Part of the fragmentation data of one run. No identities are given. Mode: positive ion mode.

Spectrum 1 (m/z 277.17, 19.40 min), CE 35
mass;Abundance %
114.09;9
115.03;13
116.11;5
218.19;19
219.17;6
236.16;5
260.51;12
261.18;100

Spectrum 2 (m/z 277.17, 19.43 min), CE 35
mass;Abundance %
114.09;16
115.07;12
147.12;5
217.22;18
218.18;9
235.16;5
260.17;100
261.17;16

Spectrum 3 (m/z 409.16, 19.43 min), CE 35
mass;Abundance %
303.26;4
360.20;58
361.32;9
377.16;10
392.17;100

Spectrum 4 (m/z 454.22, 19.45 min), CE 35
mass;Abundance %
313.36;14
329.22;18
359.22;5
377.09;28
391.14;5
393.14;9
394.16;5
395.28;9
409.05;100
410.31;8
422.33;32
436.17;45
437.24;14
445.18;10

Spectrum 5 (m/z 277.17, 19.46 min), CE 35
mass;Abundance %
114.07;16
115.15;11
147.08;5
217.23;19
218.22;9
235.19;6
260.17;100
261.19;14

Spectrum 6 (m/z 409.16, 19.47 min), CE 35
mass;Abundance %
303.33;5
360.18;42
361.24;7
362.13;5
377.14;6
392.14;100

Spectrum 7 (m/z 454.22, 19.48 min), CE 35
mass;Abundance %
206.18;5
230.33;5
245.42;5
254.31;5
271.14;8
273.33;6
291.32;6
311.22;7
313.20;25
317.19;5
329.22;27
359.29;9
361.18;5
376.95;36
390.51;5
391.14;16
392.17;6
393.31;18
394.52;5
395.23;15
401.44;5
408.03;9
409.15;96
410.27;14
416.21;6
417.94;4
418.96;9
422.31;100
423.60;6
431.55;4
435.44;5
436.15;50
437.30;34
438.42;7
444.96;11
446.10;5

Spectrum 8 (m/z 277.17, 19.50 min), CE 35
mass;Abundance %
114.06;14
115.05;13
147.11;5
174.20;6
217.19;22
218.21;9
235.24;6
259.10;7
260.19;100
261.22;18

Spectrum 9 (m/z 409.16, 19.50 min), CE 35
mass;Abundance %
303.40;5
360.13;41
361.25;7
362.17;4
377.21;5
392.11;100

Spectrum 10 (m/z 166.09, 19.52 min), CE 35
mass;Abundance %
120.07;100
149.12;6

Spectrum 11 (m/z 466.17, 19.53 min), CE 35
mass;Abundance %
232.11;6
303.18;6
313.19;18
335.13;7
344.98;100
434.18;38
435.20;5
447.25;5
448.16;4

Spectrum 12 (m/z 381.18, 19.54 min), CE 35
mass;Abundance %
173.11;7
219.24;8
231.14;7
248.96;19
260.10;5
295.07;6
299.13;6
327.01;5
335.27;15
337.28;35
344.64;11
345.28;32
349.28;8
358.03;4
362.19;15
363.08;100
364.25;28
365.53;5
372.04;10
372.82;5

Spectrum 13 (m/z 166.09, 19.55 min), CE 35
mass;Abundance %
120.04;100
149.02;5

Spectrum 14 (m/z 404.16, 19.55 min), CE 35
mass;Abundance %
155.21;5
207.16;22
225.04;100
227.07;14
228.14;5
241.32;6
245.20;5
289.17;16
317.23;10
341.10;7
358.12;8
359.24;86
360.22;35
368.11;7
385.25;9
386.31;25
387.26;5
394.80;15

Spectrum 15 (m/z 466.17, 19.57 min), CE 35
mass;Abundance %
232.08;6
303.18;5
313.14;19
335.19;6
345.03;100
346.12;4
434.20;31
435.21;5
446.50;4
447.16;12
448.15;6

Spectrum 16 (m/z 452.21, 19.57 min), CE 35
mass;Abundance %
151.03;8
169.03;17
209.29;7
227.27;11
264.60;7
277.10;9
289.19;12
290.31;9
313.27;7
325.78;7
331.28;22
354.07;7
363.87;12
365.31;19
375.33;7
388.38;16
389.26;57
390.44;18
392.05;7
393.18;7
398.91;24
405.83;22
406.84;15
408.19;18
411.78;7
415.17;7
416.39;27
417.05;30
424.24;14
429.17;17
430.20;12
433.69;19
434.31;100
435.13;27
436.97;10
443.31;36

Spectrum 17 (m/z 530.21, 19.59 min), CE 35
mass;Abundance %
498.21;100

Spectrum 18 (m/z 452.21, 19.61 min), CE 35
mass;Abundance %
151.02;40
169.05;9
249.00;8
257.32;7
275.06;7
289.16;20
290.18;4
329.47;5
361.13;5
370.89;5
380.54;4
387.13;4
388.06;6
389.23;14
398.91;18
405.09;18
406.08;12
407.13;14
408.14;5
409.45;6
414.86;9
415.74;23
416.73;100
433.14;45
434.32;66
435.18;24
436.87;5
441.69;7
443.12;5
443.77;4

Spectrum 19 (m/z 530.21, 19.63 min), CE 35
mass;Abundance %
498.23;100

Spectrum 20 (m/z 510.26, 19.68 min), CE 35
mass;Abundance %
209.20;100
377.20;32
378.30;6
403.21;7
421.05;26
438.95;37
457.09;24
467.33;5
474.30;7
474.96;36
491.40;5
492.35;6

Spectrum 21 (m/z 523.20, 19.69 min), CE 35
mass;Abundance %
352.15;21
391.26;4
459.21;4
491.23;100

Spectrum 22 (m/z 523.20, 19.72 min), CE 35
mass;Abundance %
352.10;20
391.26;4
491.19;100
492.19;21

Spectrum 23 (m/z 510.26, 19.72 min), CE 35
mass;Abundance %
151.07;7
209.12;100
227.06;7
249.07;4
318.89;7
377.27;54
378.24;93
379.31;5
389.42;7
397.06;4
403.30;11
420.45;4
421.13;33
423.88;4
438.37;6
439.09;43
446.52;7
448.49;4
457.26;31
464.19;5
466.32;7
467.25;5
474.19;19
475.06;46
477.50;5
478.38;21
486.89;6
491.50;15
492.33;59
493.32;17
500.63;11
501.42;10

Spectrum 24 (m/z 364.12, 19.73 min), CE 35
mass;Abundance %
123.10;13
189.07;5
207.02;16
293.08;13
311.07;100
328.92;50
346.29;5

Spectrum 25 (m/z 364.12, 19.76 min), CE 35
mass;Abundance %
123.01;15
135.12;5
147.06;6
189.07;5
207.05;13
248.12;4
293.09;11
311.08;100
312.20;10
328.38;6
329.01;45

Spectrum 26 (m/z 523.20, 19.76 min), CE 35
mass;Abundance %
352.18;22
491.14;100

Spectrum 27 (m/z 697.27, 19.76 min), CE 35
mass;Abundance %
259.19;15
295.27;5
301.19;31
313.24;5
319.24;66
327.20;10
331.23;13
337.11;55
344.03;5
345.23;18
361.20;8
363.20;100
472.24;6
647.28;5
648.39;6
661.17;9
665.22;24
679.19;21
680.30;5

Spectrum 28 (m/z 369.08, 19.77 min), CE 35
mass;Abundance %
283.14;5
325.11;100

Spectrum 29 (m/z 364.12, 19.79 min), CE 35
mass;Abundance %
122.98;16
147.14;5
189.15;5
207.06;16
266.12;4
293.10;13
311.11;100
312.15;9
328.93;56
330.09;5

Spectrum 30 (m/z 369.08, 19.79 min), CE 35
mass;Abundance %
283.22;5
325.20;100

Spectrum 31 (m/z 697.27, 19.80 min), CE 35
mass;Abundance %
208.23;4
259.13;15
295.22;4
301.26;31
312.14;4
319.18;65
327.31;10
331.22;15
337.12;52
345.19;18
361.05;8
363.25;100
472.33;6
647.21;6
661.21;7
664.61;4
665.35;26
679.24;18
680.34;5

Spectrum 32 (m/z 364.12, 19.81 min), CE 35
mass;Abundance %
122.99;11
124.09;10
135.04;4
190.12;4
207.15;6
208.08;13
266.05;5
294.08;17
311.26;26
312.15;100
329.22;22
330.03;47
347.16;8

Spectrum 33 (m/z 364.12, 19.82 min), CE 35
mass;Abundance %
122.96;12
147.02;5
189.11;6
207.07;14
266.15;4
293.20;12
311.08;100
312.06;7
328.86;52
330.08;4

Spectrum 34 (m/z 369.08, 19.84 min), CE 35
mass;Abundance %
283.21;5
325.11;100

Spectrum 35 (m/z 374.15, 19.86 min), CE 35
mass;Abundance %
177.09;38
180.09;4
195.12;100
196.07;5
212.06;5
338.94;5

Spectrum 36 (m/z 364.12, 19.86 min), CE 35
mass;Abundance %
123.04;13
135.03;4
147.11;5
189.11;5
207.16;15
293.17;13
311.01;100
328.92;56

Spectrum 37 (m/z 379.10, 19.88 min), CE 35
mass;Abundance %
130.02;8
131.11;4
166.17;5
169.99;5
171.13;4
185.03;66
208.22;12
209.16;11
210.15;4
213.13;10
217.16;100
233.10;9
259.15;5
263.17;5
289.13;17
297.23;7
332.35;4
333.16;11
334.13;5
335.17;5
343.27;5
346.22;14
347.25;6
360.26;31
361.18;36
362.29;9
369.60;6
370.31;4

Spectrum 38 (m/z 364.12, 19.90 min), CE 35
mass;Abundance %
123.07;13
135.14;4
147.12;5
189.11;7
207.12;17
283.12;4
293.10;16
311.08;100
328.27;6
328.98;48
345.16;4
346.23;7

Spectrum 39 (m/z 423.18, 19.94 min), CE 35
mass;Abundance %
197.06;20
198.18;6
293.24;100
377.11;8
378.06;10
379.27;6
404.66;11
405.32;29

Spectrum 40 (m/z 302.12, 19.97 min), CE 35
mass;Abundance %
127.02;12
140.07;100
144.98;24
162.99;46
182.13;20
206.10;12
248.04;6
266.19;13
283.97;51

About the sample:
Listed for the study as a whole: Medicago truncatula, blank sample
Instrument: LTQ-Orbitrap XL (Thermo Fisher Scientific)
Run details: tissue: shoot; cultivar: Jemalong A17; organism: Medicago truncatula; treatment: Unlabeled
Dataset: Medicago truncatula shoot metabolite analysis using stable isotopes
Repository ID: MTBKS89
